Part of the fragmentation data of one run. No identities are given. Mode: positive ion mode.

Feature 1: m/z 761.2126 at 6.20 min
<pre>
(184.074 100)
(185.077 33)
(759.574 22)
(186.078 12)
(125.001 8)
(86.099 3)
</pre>

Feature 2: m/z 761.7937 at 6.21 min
<pre>
(184.074 100)
(185.077 45)
(186.078 34)
(759.166 6)
(187.081 6)
(125.001 4)
</pre>

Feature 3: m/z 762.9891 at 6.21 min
<pre>
(184.073 100)
(185.077 52)
(186.078 46)
(187.080 11)
(760.172 6)
(125.000 5)
(127.003 3)
(86.100 2)
</pre>

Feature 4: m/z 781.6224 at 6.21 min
<pre>
(781.617 100)
(184.074 56)
(722.483 30)
(598.487 20)
(576.506 9)
(146.981 4)
(125.001 3)
(758.572 3)
(575.503 3)
(779.139 3)
(185.078 2)
(779.078 2)
(597.480 2)
(597.508 2)
(478.321 2)
(524.303 2)
(763.603 2)
</pre>

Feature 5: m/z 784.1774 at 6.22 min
<pre>
(184.074 100)
(185.077 16)
(125.001 6)
(781.094 4)
(782.570 3)
(86.098 2)
</pre>

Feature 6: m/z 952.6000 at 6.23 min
<pre>
(758.570 100)
(952.597 18)
(184.074 15)
</pre>

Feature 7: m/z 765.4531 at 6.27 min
<pre>
(624.507 100)
(623.502 14)
</pre>

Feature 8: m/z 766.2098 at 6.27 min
<pre>
(624.505 100)
(625.511 37)
(623.503 8)
(184.073 5)
</pre>

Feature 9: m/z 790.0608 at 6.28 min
<pre>
(184.069 100)
(478.323 60)
(661.925 53)
(649.532 52)
(502.341 46)
(649.499 42)
(358.005 23)
(790.065 19)
(502.317 15)
(186.077 11)
(527.319 9)
(526.321 9)
(185.075 6)
</pre>

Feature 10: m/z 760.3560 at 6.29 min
<pre>
(184.074 100)
(185.076 28)
(186.078 8)
(125.000 5)
(758.154 3)
(86.098 2)
</pre>

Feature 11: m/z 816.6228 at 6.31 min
<pre>
(758.570 100)
(184.073 46)
(808.585 8)
(125.000 2)
</pre>

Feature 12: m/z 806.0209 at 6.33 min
<pre>
(184.074 100)
(785.585 86)
(784.591 78)
(623.490 40)
(747.574 19)
(747.490 12)
(786.597 10)
(185.079 7)
(124.998 6)
(786.617 5)
(86.097 3)
</pre>

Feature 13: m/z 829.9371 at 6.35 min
<pre>
(184.073 100)
(770.539 13)
(784.580 7)
(185.077 6)
(826.984 6)
(811.694 6)
(808.599 6)
(770.494 6)
(784.600 5)
(811.657 2)
</pre>

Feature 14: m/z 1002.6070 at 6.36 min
<pre>
(808.585 100)
(1002.615 16)
(184.074 12)
</pre>

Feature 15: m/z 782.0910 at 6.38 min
<pre>
(184.075 100)
(598.503 7)
(124.997 5)
(576.514 5)
(185.075 4)
(575.510 2)
</pre>

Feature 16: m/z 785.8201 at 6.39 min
<pre>
(184.074 100)
(185.076 34)
(783.103 18)
(125.001 11)
(184.857 8)
(184.967 5)
(86.099 4)
(497.343 3)
(602.525 3)
(496.340 2)
(166.063 2)
</pre>

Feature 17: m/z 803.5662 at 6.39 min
<pre>
(785.585 100)
(184.074 94)
(803.559 79)
(185.076 53)
(125.001 20)
(528.345 9)
(478.324 9)
(479.332 8)
(166.062 8)
(502.334 7)
(601.520 7)
(602.520 7)
(184.855 6)
(522.352 6)
(504.355 6)
(675.445 5)
(763.463 5)
(496.354 5)
</pre>

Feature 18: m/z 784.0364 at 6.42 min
<pre>
(184.074 100)
(782.092 8)
(185.076 7)
(125.000 5)
(782.131 4)
(522.349 3)
(528.345 2)
</pre>

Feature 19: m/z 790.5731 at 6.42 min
<pre>
(790.563 100)
(649.520 80)
(184.074 15)
</pre>

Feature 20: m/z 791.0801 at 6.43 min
<pre>
(649.516 100)
(184.074 29)
(791.071 15)
(650.519 5)
(385.274 3)
(145.102 3)
(124.999 2)
</pre>

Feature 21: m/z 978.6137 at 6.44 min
<pre>
(784.585 100)
(978.611 18)
(184.072 14)
</pre>

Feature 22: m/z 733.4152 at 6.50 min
<pre>
(184.074 100)
(185.077 26)
(186.077 10)
(715.601 5)
(125.000 4)
(731.291 2)
(714.598 2)
</pre>

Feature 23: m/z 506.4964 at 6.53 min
<pre>
(506.496 100)
(236.236 38)
(236.259 19)
(250.269 8)
(82.068 5)
(250.253 4)
(254.252 3)
</pre>

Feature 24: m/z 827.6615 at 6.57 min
<pre>
(769.595 100)
(827.659 97)
(184.074 57)
(465.342 8)
(768.594 7)
(463.329 7)
(185.079 4)
(809.655 3)
</pre>

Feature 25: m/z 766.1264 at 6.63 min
<pre>
(580.533 100)
(625.516 91)
(184.073 47)
(579.525 33)
(186.076 24)
(185.074 14)
(187.087 5)
(580.512 4)
(125.003 3)
</pre>

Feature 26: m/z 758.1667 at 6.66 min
<pre>
(184.073 100)
(739.608 5)
(125.001 4)
</pre>

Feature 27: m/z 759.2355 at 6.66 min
<pre>
(184.074 100)
(185.077 11)
(125.001 6)
(740.614 3)
(86.099 3)
(166.063 2)
</pre>

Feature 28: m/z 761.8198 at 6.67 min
<pre>
(184.073 100)
(185.075 35)
(759.174 19)
(125.000 12)
(184.856 8)
(184.966 6)
(497.342 5)
(86.099 5)
(496.339 4)
(578.522 3)
(185.824 2)
(166.062 2)
(505.347 2)
</pre>

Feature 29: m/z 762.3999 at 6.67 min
<pre>
(184.074 100)
(185.076 27)
(186.078 9)
(125.000 5)
(760.183 4)
</pre>

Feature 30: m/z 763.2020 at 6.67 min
<pre>
(184.073 100)
(185.076 32)
(186.077 12)
(125.001 6)
(86.098 3)
</pre>

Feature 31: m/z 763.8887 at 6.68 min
<pre>
(184.074 100)
(185.077 44)
(186.078 33)
(761.167 6)
(187.080 5)
(125.000 3)
</pre>

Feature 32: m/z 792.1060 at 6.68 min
<pre>
(184.074 100)
(185.077 31)
(763.597 22)
(792.103 18)
(186.078 16)
(651.543 10)
(763.565 6)
(187.074 6)
(651.523 5)
(187.214 4)
(124.996 2)
</pre>

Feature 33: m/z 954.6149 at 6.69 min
<pre>
(760.586 100)
(954.616 20)
(184.074 12)
</pre>

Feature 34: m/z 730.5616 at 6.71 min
<pre>
(589.520 100)
(184.073 20)
</pre>

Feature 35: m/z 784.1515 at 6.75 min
<pre>
(184.072 100)
(124.998 3)
(724.506 3)
</pre>

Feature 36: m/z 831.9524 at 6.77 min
<pre>
(184.073 100)
(772.560 91)
(648.576 70)
(810.607 57)
(811.615 28)
(773.520 22)
(185.076 18)
(811.601 6)
(811.645 5)
</pre>

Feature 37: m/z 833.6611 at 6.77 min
<pre>
(774.510 100)
(650.517 92)
(649.519 11)
(184.073 11)
(628.537 8)
(773.509 7)
(146.983 4)
(830.920 3)
</pre>

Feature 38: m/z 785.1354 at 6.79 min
<pre>
(184.073 100)
(185.079 9)
(783.581 8)
(125.003 3)
(583.576 3)
(766.632 2)
</pre>

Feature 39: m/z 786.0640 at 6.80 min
<pre>
(184.073 100)
(784.122 14)
(185.076 10)
(125.001 6)
(524.380 5)
(784.083 4)
(186.080 4)
</pre>

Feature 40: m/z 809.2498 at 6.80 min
<pre>
(184.074 100)
(749.510 12)
(625.516 11)
(791.640 8)
(750.505 6)
(626.522 4)
(789.597 3)
(788.610 3)
(786.607 3)
(125.001 3)
(603.536 3)
(807.061 3)
(146.982 3)
(787.607 2)
(603.525 2)
</pre>

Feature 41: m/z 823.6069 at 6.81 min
<pre>
(823.609 100)
(184.074 33)
(810.596 27)
(196.073 5)
(125.000 3)
(185.077 3)
(627.528 3)
(186.079 2)
(506.360 2)
(524.372 2)
(166.062 1)
(197.079 1)
(526.318 1)
</pre>

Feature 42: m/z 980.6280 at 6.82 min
<pre>
(786.601 100)
(980.626 19)
(184.074 12)
</pre>

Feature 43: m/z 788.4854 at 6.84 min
<pre>
(184.074 100)
(185.077 33)
(186.078 13)
(786.105 7)
(125.001 4)
</pre>

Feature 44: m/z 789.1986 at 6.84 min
<pre>
(184.074 100)
(185.077 30)
(186.078 13)
(125.001 5)
(86.098 2)
</pre>

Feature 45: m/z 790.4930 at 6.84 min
<pre>
(184.073 100)
(185.078 49)
(186.078 39)
(187.080 9)
(788.074 5)
(605.550 5)
(125.000 4)
</pre>

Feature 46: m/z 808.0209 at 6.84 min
<pre>
(184.074 100)
(786.602 49)
(787.613 34)
(652.537 12)
(185.078 8)
(86.100 6)
(186.070 5)
(788.601 3)
(125.003 3)
</pre>

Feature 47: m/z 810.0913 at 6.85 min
<pre>
(184.074 100)
(125.000 4)
(808.040 2)
(791.640 2)
</pre>

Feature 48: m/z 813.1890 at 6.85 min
<pre>
(184.073 100)
(185.077 19)
(186.078 7)
(125.001 6)
(811.601 3)
(86.099 3)
(502.325 2)
</pre>

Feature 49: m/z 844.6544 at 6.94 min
<pre>
(786.601 100)
(184.074 18)
</pre>

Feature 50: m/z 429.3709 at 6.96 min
<pre>
(429.375 100)
(165.093 64)
(205.123 11)
(149.093 8)
(137.105 4)
</pre>

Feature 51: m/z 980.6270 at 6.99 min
<pre>
(786.599 100)
(980.632 28)
(184.073 11)
(808.593 2)
</pre>

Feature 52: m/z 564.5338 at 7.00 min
<pre>
(546.529 100)
(262.251 60)
(264.266 26)
(282.276 2)
</pre>

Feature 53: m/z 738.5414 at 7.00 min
<pre>
(738.541 100)
(361.273 32)
(378.275 18)
(597.521 10)
(597.544 6)
(269.225 4)
(293.280 3)
(361.304 3)
(280.300 2)
(484.287 2)
(720.529 2)
(484.277 1)
(199.147 1)
(187.147 1)
(97.104 1)
(378.306 1)
(330.274 1)
(131.091 1)
</pre>

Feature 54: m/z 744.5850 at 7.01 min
<pre>
(603.535 100)
(184.073 16)
</pre>

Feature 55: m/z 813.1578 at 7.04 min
<pre>
(184.074 100)
(125.000 5)
(810.044 4)
(86.098 2)
</pre>

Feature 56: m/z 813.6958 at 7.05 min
<pre>
(184.074 100)
(185.076 39)
(811.043 20)
(125.001 7)
(525.376 3)
(86.098 3)
(184.856 2)
</pre>

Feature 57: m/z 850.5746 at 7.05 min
<pre>
(850.582 100)
(791.505 22)
(184.073 19)
(791.569 4)
(768.579 4)
(652.529 3)
(630.545 2)
(162.956 2)
(835.591 2)
(667.494 2)
(776.516 1)
(709.499 1)
(667.586 1)
(790.497 1)
(125.001 1)
(185.074 1)
(651.539 1)
</pre>

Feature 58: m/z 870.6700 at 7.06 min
<pre>
(812.616 100)
(870.666 20)
(184.074 14)
</pre>

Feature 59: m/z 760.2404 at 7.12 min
<pre>
(184.073 100)
(124.999 5)
(185.076 5)
(758.215 2)
(742.624 2)
</pre>

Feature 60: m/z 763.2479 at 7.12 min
<pre>
(184.074 100)
(125.000 8)
(185.076 5)
(761.181 3)
(760.202 3)
(86.099 3)
</pre>

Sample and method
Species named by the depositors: Homo sapiens/Rattus norvegicus
Method: QTOF positive mode
Title: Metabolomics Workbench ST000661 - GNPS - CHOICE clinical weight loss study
